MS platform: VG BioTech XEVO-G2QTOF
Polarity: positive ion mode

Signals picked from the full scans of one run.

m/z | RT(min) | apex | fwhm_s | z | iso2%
379.037 | 4.25 | 1.2e3 | 1 | - | -
340.079 | 4.25 | 6.6e3 | 4 | - | -
648.129 | 4.25 | 3.4e3 | 5 | 1 | 7
681.167 | 4.25 | 1.1e3 | 1 | - | -
679.156 | 4.25 | 1.0e3 | 1 | 1 | -
179.071 | 4.26 | 1.9e3 | 3 | - | -
513.103 | 4.26 | 1.8e3 | 6 | 1 | -
383.114 | 4.26 | 1.7e3 | 4 | - | -
1181.299 | 4.26 | 1.1e4 | 4 | 1 | -
647.126 | 4.26 | 1.0e4 | 7 | - | -
147.045 | 4.26 | 4.2e3 | 4 | 1 | -
517.135 | 4.26 | 1.7e3 | 3 | - | -
441.138 | 4.26 | 1.6e3 | 3 | 1 | -
464.215 | 4.26 | 1.3e3 | 3 | 1 | -
1184.313 | 4.26 | 9.8e2 | 1 | - | -
239.092 | 4.26 | 5.9e3 | 3 | 1 | 4
1183.305 | 4.27 | 2.8e3 | 2 | - | -
457.111 | 4.27 | 2.6e3 | 3 | - | -
649.126 | 4.27 | 9.3e2 | 2 | - | -
561.160 | 4.28 | 1.9e3 | 3 | - | -
379.097 | 4.28 | 1.6e3 | 3 | 1 | -
1183.330 | 4.29 | 8.7e2 | 1 | 1 | -
469.183 | 4.29 | 1.0e3 | 2 | - | -
163.039 | 4.30 | 8.7e2 | 7 | - | -
1182.281 | 4.30 | 1.4e3 | 2 | - | -
379.043 | 4.31 | 2.3e3 | 3 | - | -
358.114 | 4.31 | 2.0e3 | 2 | - | -
339.072 | 4.31 | 9.7e2 | 4 | - | -
735.079 | 4.32 | 8.5e2 | 1 | 1 | -
435.025 | 4.32 | 1.0e3 | 3 | - | -
1181.283 | 4.33 | 1.1e3 | 2 | - | -
341.079 | 4.33 | 1.0e3 | 1 | - | -
165.103 | 4.37 | 3.7e3 | 3 | - | -
184.142 | 4.39 | 1.9e3 | 3 | - | -
178.036 | 4.39 | 2.8e3 | 2 | 1 | -
355.117 | 4.39 | 9.0e2 | 2 | - | -
114.037 | 4.39 | 2.9e3 | 3 | 1 | -
184.143 | 4.43 | 9.3e2 | 1 | 2 | -
133.102 | 4.45 | 8.8e2 | 1 | - | -
207.138 | 4.45 | 1.8e3 | 3 | - | -
191.143 | 4.45 | 9.0e2 | 2 | - | -
182.082 | 4.46 | 1.8e3 | 3 | - | -
186.956 | 4.47 | 9.1e2 | 5 | - | -
237.113 | 4.47 | 1.3e3 | 2 | - | -
203.111 | 4.48 | 1.6e3 | 3 | - | -
207.068 | 4.52 | 1.0e3 | 1 | - | -
225.076 | 4.56 | 9.3e2 | 3 | - | -
123.044 | 4.56 | 1.1e3 | 3 | - | -
155.071 | 4.56 | 1.0e3 | 2 | 1 | -
241.071 | 4.57 | 2.3e3 | 3 | 1 | -
137.060 | 4.57 | 1.1e3 | 3 | - | -
367.043 | 4.57 | 1.3e3 | 2 | - | -
351.069 | 4.58 | 8.5e2 | 3 | - | -
237.113 | 4.61 | 1.0e3 | 3 | - | -
191.142 | 4.61 | 1.2e3 | 2 | 1 | -
207.066 | 4.66 | 7.8e3 | 4 | - | -
575.178 | 4.66 | 1.9e4 | 4 | - | -
465.097 | 4.66 | 1.2e4 | 4 | 1 | -
557.167 | 4.67 | 1.8e3 | 4 | - | -
208.070 | 4.67 | 9.6e2 | 4 | - | -
576.181 | 4.67 | 6.5e3 | 4 | 1 | -
467.102 | 4.67 | 1.1e3 | 1 | 1 | 15
192.066 | 4.68 | 3.2e3 | 3 | - | -
225.076 | 4.74 | 1.3e3 | 3 | - | -
182.081 | 4.76 | 9.5e2 | 3 | - | -
370.127 | 4.91 | 9.8e2 | 1 | - | -
369.118 | 4.91 | 7.2e3 | 3 | 1 | -
351.108 | 4.92 | 2.6e3 | 3 | 1 | -
207.066 | 4.92 | 5.7e3 | 3 | - | -
793.331 | 4.93 | 2.5e3 | 3 | 1 | -
202.127 | 4.93 | 5.2e3 | 3 | 1 | -
209.154 | 4.94 | 9.7e2 | 3 | - | -
793.320 | 4.95 | 1.2e3 | 1 | 1 | -
575.180 | 4.98 | 9.3e2 | 2 | - | -
191.144 | 5.01 | 2.2e3 | 2 | - | -
575.176 | 5.05 | 1.0e3 | 8 | - | -
192.052 | 5.07 | 9.1e2 | 3 | - | -
619.276 | 5.09 | 4.2e3 | 3 | 1 | 8
573.275 | 5.10 | 9.3e2 | 2 | 1 | -
575.286 | 5.10 | 1.2e3 | 2 | - | -
573.265 | 5.10 | 1.1e3 | 1 | - | -
619.284 | 5.13 | 8.5e2 | 1 | - | -
355.117 | 5.13 | 1.2e3 | 3 | - | -
171.148 | 5.14 | 8.6e2 | 2 | - | -
337.106 | 5.14 | 1.3e3 | 3 | - | -
325.107 | 5.15 | 3.1e3 | 2 | 1 | -
186.957 | 5.19 | 8.6e2 | 9 | - | -
336.107 | 5.22 | 2.4e3 | 3 | - | -
160.076 | 5.23 | 2.3e3 | 3 | - | -
575.174 | 5.23 | 1.1e3 | 0 | - | -
207.066 | 5.27 | 1.3e3 | 4 | - | -
575.175 | 5.27 | 3.7e3 | 3 | - | -
576.180 | 5.28 | 1.1e3 | 3 | 1 | -
169.976 | 5.32 | 8.7e2 | 6 | - | -
576.179 | 5.36 | 9.3e2 | 2 | - | -
209.154 | 5.39 | 1.0e3 | 3 | - | -
209.151 | 5.41 | 8.9e2 | 1 | - | -
161.096 | 5.42 | 1.3e3 | 3 | 1 | -
179.107 | 5.43 | 1.2e3 | 2 | - | -
191.143 | 5.44 | 4.0e3 | 3 | 1 | -
133.102 | 5.44 | 8.6e2 | 3 | - | -
543.206 | 5.44 | 1.2e3 | 4 | 1 | -
421.182 | 5.44 | 8.5e2 | 1 | - | -
525.197 | 5.45 | 1.9e3 | 3 | - | -
421.187 | 5.45 | 9.2e2 | 3 | 1 | -
647.271 | 5.66 | 9.8e2 | 3 | - | -
186.957 | 5.71 | 9.7e2 | 7 | - | -
158.961 | 5.84 | 2.0e3 | 47 | - | -
233.190 | 5.86 | 1.7e3 | 3 | - | -
186.957 | 5.89 | 1.0e3 | 2 | - | -
111.020 | 6.07 | 8.9e2 | 1 | - | -
233.190 | 6.17 | 2.7e3 | 3 | 1 | -
111.020 | 6.24 | 9.6e2 | 4 | - | -
202.123 | 6.27 | 8.8e2 | 4 | - | -
158.962 | 6.52 | 1.4e3 | 11 | - | -
111.020 | 6.85 | 1.0e3 | 8 | - | -
111.020 | 6.96 | 1.1e3 | 5 | - | -
234.099 | 7.07 | 1.1e3 | 2 | 1 | -
225.197 | 7.22 | 2.3e3 | 4 | - | -
242.285 | 7.30 | 2.2e3 | 5 | - | -
111.020 | 7.32 | 9.8e2 | 1 | - | -
158.961 | 7.38 | 1.1e3 | 18 | - | -
149.023 | 7.61 | 8.9e3 | 5 | - | -
177.055 | 7.61 | 5.4e3 | 5 | - | -
233.191 | 7.70 | 9.1e3 | 5 | 1 | -
209.058 | 7.75 | 1.3e3 | 1 | - | -
209.060 | 7.77 | 2.3e3 | 5 | - | -
112.018 | 8.24 | 8.8e2 | 2 | - | -
111.020 | 8.29 | 1.8e3 | 18 | - | -
613.411 | 9.99 | 1.2e3 | 2 | - | -
161.096 | 10.01 | 9.3e2 | 2 | - | -
496.341 | 10.02 | 1.6e3 | 3 | - | -
277.181 | 10.02 | 2.0e3 | 3 | - | -
262.144 | 10.03 | 1.0e3 | 2 | - | -
139.988 | 10.07 | 1.1e3 | 5 | - | -
149.024 | 10.28 | 3.8e3 | 3 | - | -
112.018 | 10.38 | 1.6e3 | 11 | - | -
139.988 | 10.48 | 1.4e3 | 18 | - | -
228.234 | 10.53 | 1.3e3 | 1 | - | -
111.020 | 10.60 | 3.3e3 | 42 | - | -
112.018 | 10.64 | 1.5e3 | 13 | 1 | -
655.277 | 10.86 | 3.7e3 | 2 | 1 | -
607.255 | 10.87 | 1.2e3 | 2 | 1 | -
245.227 | 10.90 | 1.2e3 | 2 | - | -
301.118 | 10.90 | 1.7e3 | 2 | - | -
233.193 | 10.90 | 1.3e3 | 3 | - | -
263.238 | 10.90 | 2.3e3 | 2 | 1 | -
525.406 | 10.91 | 2.4e4 | 3 | 1 | 10
280.264 | 10.91 | 2.8e3 | 2 | 1 | -
233.190 | 10.91 | 1.5e3 | 3 | - | -
527.424 | 10.93 | 9.1e2 | 1 | - | -
466.406 | 10.94 | 1.1e3 | 1 | - | -
283.262 | 10.94 | 9.0e2 | 2 | 1 | -
482.404 | 10.94 | 8.6e2 | 1 | 1 | -
188.959 | 10.95 | 9.1e2 | 3 | - | -
599.403 | 10.96 | 8.6e2 | 0 | - | -
191.181 | 10.96 | 8.6e2 | 2 | - | -
547.361 | 10.97 | 1.2e3 | 2 | - | -
526.434 | 10.98 | 1.0e3 | 4 | - | -
526.423 | 10.98 | 1.0e3 | 1 | - | -
185.093 | 10.98 | 8.5e2 | 1 | - | -
482.406 | 10.99 | 1.3e3 | 3 | 1 | -
510.437 | 10.99 | 1.9e3 | 4 | 1 | 9
459.302 | 10.99 | 1.1e3 | 1 | - | -
466.411 | 10.99 | 2.5e3 | 3 | - | -
599.411 | 10.99 | 2.3e3 | 2 | 1 | -
267.269 | 10.99 | 9.2e2 | 6 | - | -
465.380 | 10.99 | 8.5e2 | 2 | - | -
617.423 | 10.99 | 1.4e3 | 1 | 1 | -
616.414 | 10.99 | 1.4e3 | 2 | - | -
615.406 | 11.00 | 1.1e3 | 3 | - | -
617.413 | 11.00 | 1.1e3 | 1 | - | -
377.325 | 11.00 | 1.0e3 | 2 | - | -
167.086 | 11.00 | 1.8e3 | 1 | 1 | -
279.095 | 11.00 | 1.0e3 | 7 | - | -
422.385 | 11.00 | 1.7e3 | 3 | - | -
421.353 | 11.00 | 1.5e3 | 3 | - | -
503.335 | 11.00 | 1.5e3 | 3 | - | -
283.266 | 11.00 | 9.1e2 | 2 | - | -
231.103 | 11.01 | 4.0e3 | 2 | - | -
459.310 | 11.01 | 1.4e3 | 3 | - | -
288.169 | 11.01 | 1.0e3 | 3 | 1 | -
599.420 | 11.01 | 1.0e3 | 1 | - | -
379.270 | 11.02 | 1.1e3 | 1 | - | -
287.165 | 11.02 | 4.1e3 | 4 | - | -
231.139 | 11.03 | 2.9e3 | 2 | - | -
378.265 | 11.03 | 2.8e3 | 3 | 1 | -
408.305 | 11.04 | 1.2e3 | 1 | - | -
716.575 | 11.04 | 8.6e2 | 2 | - | -
637.307 | 11.04 | 1.5e3 | 1 | - | -
129.070 | 11.04 | 3.6e3 | 3 | 1 | -
361.239 | 11.04 | 2.6e4 | 3 | 1 | -
259.170 | 11.04 | 1.8e4 | 3 | 1 | -
185.097 | 11.04 | 7.5e3 | 4 | - | -
399.194 | 11.04 | 3.3e4 | 3 | 1 | 10
406.296 | 11.04 | 2.1e4 | 5 | 1 | -
383.220 | 11.04 | 2.4e3 | 3 | 1 | -
186.100 | 11.05 | 1.1e3 | 2 | - | -
408.300 | 11.05 | 9.8e2 | 1 | - | -
503.335 | 11.06 | 1.4e3 | 3 | 1 | 8
